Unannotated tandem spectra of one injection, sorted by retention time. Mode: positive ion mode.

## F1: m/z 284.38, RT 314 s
| m/z | rel. int. |
|---|---|
| 57.22 | 5 |
| 65.49 | 5 |
| 173.54 | 21 |
| 174.08 | 4 |
| 239.06 | 5 |
| 244.30 | 5 |
| 249.50 | 5 |
| 284.38 | 30 |
| 284.55 | 6 |
| 284.58 | 100 |

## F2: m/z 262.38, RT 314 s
| m/z | rel. int. |
|---|---|
| 69.14 | 34 |
| 86.18 | 34 |
| 150.19 | 23 |
| 204.27 | 34 |
| 217.31 | 23 |
| 219.32 | 100 |
| 219.39 | 22 |
| 221.29 | 28 |
| 222.30 | 46 |
| 236.36 | 47 |

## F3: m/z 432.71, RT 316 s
| m/z | rel. int. |
|---|---|
| 87.13 | 6 |
| 89.15 | 100 |
| 133.22 | 80 |
| 177.29 | 25 |
| 221.36 | 6 |
| 327.53 | 5 |
| 371.60 | 5 |
| 415.67 | 80 |
| 416.67 | 14 |
| 432.71 | 10 |

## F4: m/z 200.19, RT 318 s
| m/z | rel. int. |
|---|---|
| 55.99 | 55 |
| 73.01 | 11 |
| 91.04 | 10 |
| 97.06 | 30 |
| 108.06 | 12 |
| 115.09 | 100 |
| 136.08 | 37 |
| 138.12 | 9 |
| 154.11 | 9 |
| 159.12 | 32 |

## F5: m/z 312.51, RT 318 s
| m/z | rel. int. |
|---|---|
| 59.11 | 17 |
| 87.13 | 100 |
| 89.15 | 77 |
| 91.14 | 25 |
| 131.20 | 30 |
| 133.22 | 48 |
| 173.55 | 12 |
| 175.27 | 32 |
| 312.51 | 78 |
| 312.63 | 13 |

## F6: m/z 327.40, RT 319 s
| m/z | rel. int. |
|---|---|
| 95.11 | 10 |
| 95.14 | 11 |
| 99.08 | 50 |
| 152.21 | 9 |
| 153.22 | 14 |
| 173.55 | 10 |
| 175.17 | 8 |
| 233.27 | 23 |
| 251.30 | 13 |
| 327.40 | 100 |

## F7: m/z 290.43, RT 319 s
| m/z | rel. int. |
|---|---|
| 95.14 | 12 |
| 105.14 | 41 |
| 106.14 | 12 |
| 168.27 | 63 |
| 169.27 | 90 |
| 173.54 | 24 |
| 204.28 | 22 |
| 232.31 | 100 |
| 250.33 | 37 |
| 251.30 | 51 |

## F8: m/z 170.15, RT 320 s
| m/z | rel. int. |
|---|---|
| 55.99 | 35 |
| 115.09 | 100 |
| 129.08 | 32 |
| 138.12 | 29 |
| 147.11 | 22 |
| 147.13 | 11 |
| 170.15 | 10 |
| 170.23 | 11 |
| 170.26 | 19 |
| 170.32 | 8 |

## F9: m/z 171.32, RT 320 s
| m/z | rel. int. |
|---|---|
| 55.11 | 21 |
| 70.13 | 5 |
| 72.12 | 70 |
| 83.17 | 21 |
| 89.16 | 55 |
| 108.06 | 6 |
| 130.22 | 6 |
| 130.29 | 7 |
| 131.10 | 10 |
| 171.32 | 100 |

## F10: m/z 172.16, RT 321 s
| m/z | rel. int. |
|---|---|
| 72.00 | 27 |
| 90.03 | 23 |
| 93.13 | 13 |
| 108.06 | 64 |
| 109.21 | 9 |
| 126.09 | 28 |
| 131.10 | 100 |
| 149.12 | 57 |
| 172.32 | 16 |
| 172.34 | 10 |

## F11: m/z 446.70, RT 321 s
| m/z | rel. int. |
|---|---|
| 87.13 | 28 |
| 89.15 | 59 |
| 103.14 | 100 |
| 131.20 | 12 |
| 133.22 | 68 |
| 147.21 | 13 |
| 173.54 | 19 |
| 177.29 | 15 |
| 429.66 | 85 |
| 446.70 | 14 |

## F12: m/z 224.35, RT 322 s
| m/z | rel. int. |
|---|---|
| 79.13 | 16 |
| 93.16 | 57 |
| 114.08 | 68 |
| 121.18 | 22 |
| 132.10 | 35 |
| 142.10 | 26 |
| 155.14 | 13 |
| 160.13 | 39 |
| 165.22 | 36 |
| 224.35 | 100 |

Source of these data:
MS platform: Orbitrap ID-X
Run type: blank
Method: Orbitrap ID-X, positive mode, MS2
Title: DOM Interlab-LCMS 2021 - lab13
Keywords: DOM, Interlab study
